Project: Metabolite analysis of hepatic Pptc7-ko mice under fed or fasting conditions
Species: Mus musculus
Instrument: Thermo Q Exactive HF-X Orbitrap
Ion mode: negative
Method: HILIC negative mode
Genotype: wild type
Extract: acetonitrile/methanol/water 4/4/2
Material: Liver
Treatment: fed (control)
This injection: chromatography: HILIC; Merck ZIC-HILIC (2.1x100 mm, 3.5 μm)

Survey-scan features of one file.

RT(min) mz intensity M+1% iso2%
11.26 523.168 9.6e5 - -
11.26 652.047 9.6e5 - -
11.26 495.042 8.5e5 - -
11.26 446.965 5.7e5 - -
11.26 423.949 5.3e5 - -
11.26 405.938 5.1e5 - -
11.27 171.148 2.0e6 - -
11.27 248.729 9.2e5 - -
11.27 369.022 8.8e5 - -
11.27 249.234 5.9e5 - -
11.28 327.960 2.1e6 - -
11.28 290.940 1.7e6 - -
11.28 271.931 1.7e6 15 -
11.28 542.999 5.9e5 - -
11.28 620.018 5.4e5 - -
11.29 519.053 4.4e6 17 -
11.29 462.954 3.7e6 14 -
11.29 305.028 3.5e6 8 -
11.29 111.008 2.6e6 - -
11.29 268.974 2.3e6 - -
11.29 540.931 2.1e6 - -
11.29 328.957 1.7e6 - -
11.29 504.910 1.6e6 21 -
11.29 332.112 1.6e6 - -
11.29 386.928 1.4e6 - -
11.29 400.971 1.3e6 - -
11.29 408.922 9.1e5 - -
11.29 486.899 8.4e5 - -
11.29 504.125 8.1e5 - -
11.29 363.033 6.5e5 - -
11.29 308.950 6.0e5 - -
11.29 482.916 5.4e5 - -
11.29 253.009 4.3e6 - -
11.29 365.002 3.6e6 - -
11.29 538.979 3.1e6 11 -
11.29 480.964 2.6e6 17 -
11.29 420.997 2.1e6 - -
11.29 261.001 1.5e6 - -
11.29 522.920 1.4e6 - -
11.29 250.973 1.2e6 - -
11.29 515.033 1.1e6 - -
11.29 234.002 8.3e5 - -
11.29 580.935 5.9e5 - -
11.29 478.090 5.8e5 - -
11.29 352.957 5.1e5 - -
11.30 168.990 4.5e6 - -
11.30 213.961 1.9e6 - -
11.30 152.001 7.7e5 - -
11.31 152.995 1.7e6 - -
11.31 341.004 1.5e6 16 -
11.31 744.084 1.4e6 24 -
11.31 334.947 1.3e6 - -
11.31 274.980 1.2e6 - -
11.31 166.017 1.1e6 - -
11.31 112.936 8.3e5 - -
11.32 460.992 1.2e6 - -
11.32 430.935 5.8e5 - -
11.32 424.971 5.7e5 - -
11.32 410.527 5.7e5 - -
11.33 344.971 4.1e6 11 -
11.33 190.035 3.8e6 - -
11.33 195.905 3.3e6 9 -
11.33 422.949 2.8e6 - -
11.33 404.938 2.7e6 - -
11.33 401.025 2.4e6 - -
11.33 410.008 2.2e6 - -
11.33 294.993 1.7e6 - -
11.33 378.026 1.7e6 - -
11.33 266.940 1.6e6 - -
11.33 102.055 1.3e6 - -
11.33 500.926 1.1e6 - -
11.33 272.089 1.1e6 - -
11.33 408.044 9.3e5 - -
11.33 235.991 8.5e5 - -
11.33 382.529 6.0e5 - -
11.33 401.522 5.1e5 - -
11.33 133.114 5.1e5 - -
11.34 96.969 5.3e6 - -
11.34 464.098 4.2e6 16 -
11.34 246.968 3.5e6 - -
11.34 236.988 2.8e6 - -
11.34 501.131 2.6e6 18 -
11.34 211.001 1.9e6 - -
11.34 273.038 1.8e6 - -
11.34 480.972 1.8e6 - -
11.34 213.845 1.6e6 - -
11.34 132.914 1.6e6 - -
11.34 409.110 1.2e6 - -
11.34 214.248 1.2e6 - -
11.34 133.111 1.1e6 - -
11.34 354.043 1.1e6 - -
11.34 288.978 9.8e5 - -
11.34 328.937 8.5e5 - -
11.34 372.970 8.5e5 - -
11.34 468.012 8.2e5 - -
11.34 72.992 8.0e5 - -
11.34 423.125 7.5e5 - -
11.34 561.097 6.8e5 38 -
11.34 351.015 6.4e5 - -
11.34 314.965 6.1e5 - -
11.34 354.061 5.7e5 - -
11.35 384.966 3.0e6 14 -
11.35 444.068 2.3e6 - -
11.35 296.051 2.3e6 - -
11.35 429.104 1.8e6 - -
11.35 140.011 1.6e6 - -
11.35 324.945 1.1e6 - -
11.35 395.999 9.9e5 - -
11.35 451.087 7.0e5 - -
11.35 215.045 6.5e5 - -
11.35 117.928 5.3e5 - -
11.36 388.014 5.2e6 12 5
11.36 116.928 3.9e6 - -
11.36 465.991 3.4e6 24 13
11.36 134.894 1.2e6 - -
11.36 462.944 6.8e5 - -
11.37 543.969 1.1e6 - -
11.37 196.976 9.3e5 - -
11.38 653.155 3.3e6 28 13
11.38 335.902 7.8e5 - -
11.38 254.015 6.1e5 - -
11.39 326.074 3.9e6 23 -
11.40 293.891 1.6e6 8 -
11.40 237.950 1.4e6 - -
11.40 91.029 1.1e6 - -
11.40 95.979 5.6e5 - -
11.41 174.954 3.6e6 - -
11.41 314.930 2.3e6 - -
11.41 662.158 1.3e6 23 12
11.41 395.088 1.3e6 11 -
11.41 116.024 1.3e6 - -
11.41 330.575 9.7e5 - -
11.41 338.066 9.7e5 - -
11.41 140.985 7.0e5 - -
11.41 364.889 6.6e5 - -
11.41 550.769 5.9e5 36 33
11.41 352.857 5.2e5 32 -
11.42 156.000 4.2e6 - -
11.42 294.888 1.1e6 - -
11.42 114.935 9.8e5 - -
11.42 334.896 6.8e5 - -
11.43 220.064 9.5e5 - -
11.43 145.050 7.7e5 - -
11.43 288.145 7.6e5 19 -
11.44 396.865 1.0e6 26 20
11.44 231.027 7.4e5 - -
11.44 426.162 5.9e5 - -
11.44 274.880 5.7e5 - -
11.45 156.998 3.1e6 - -
11.45 272.883 2.5e6 - -
11.45 252.491 2.4e6 - -
11.45 184.985 2.2e6 - -
11.45 132.914 1.1e6 - -
11.45 154.876 9.8e5 - -
11.45 293.486 9.0e5 34 -
11.45 263.475 7.1e5 28 -
11.45 339.473 5.9e5 - -
11.45 280.104 5.6e5 - -
11.46 336.898 3.3e6 24 -
11.46 527.971 3.0e6 14 -
11.46 201.025 2.8e6 10 12
11.46 247.057 1.8e6 10 -
11.46 474.842 1.0e6 37 24
11.46 256.919 7.2e5 - -
11.46 414.875 7.1e5 30 23
11.46 229.046 6.2e5 - -
11.48 467.035 1.2e6 - -
11.48 273.883 5.5e5 - -
11.49 312.899 1.3e6 - -
11.51 101.023 4.1e6 - -
11.51 210.931 4.0e6 - -
11.51 252.485 3.5e6 - -
11.51 430.835 2.3e6 29 -
11.51 414.977 2.3e6 14 -
11.51 311.901 2.1e6 - -
11.51 288.909 1.4e6 - -
11.51 157.005 1.1e6 - -
11.51 209.934 1.0e6 - -
11.51 130.956 8.1e5 - -
11.51 492.954 7.5e5 14 -
11.51 510.965 6.7e5 - -
11.51 300.978 6.2e5 - -
11.51 76.969 6.0e5 - -
11.51 295.920 5.5e5 - -
11.51 432.987 5.4e5 - -
11.52 292.946 3.7e6 - -
11.52 233.924 3.5e6 - -
11.52 286.912 3.2e6 - -
11.52 391.908 3.2e6 22 18
11.52 234.921 2.4e6 - -
11.52 236.953 1.9e6 - -
11.52 315.927 1.4e6 - -
11.52 508.812 1.0e6 39 34
11.52 254.961 8.1e5 - -
11.52 412.825 7.7e5 37 -
11.52 469.885 7.4e5 22 -
11.52 174.961 6.8e5 - -
11.52 448.846 5.4e5 - -
11.53 146.965 3.1e6 - -
11.53 95.979 6.8e5 - -
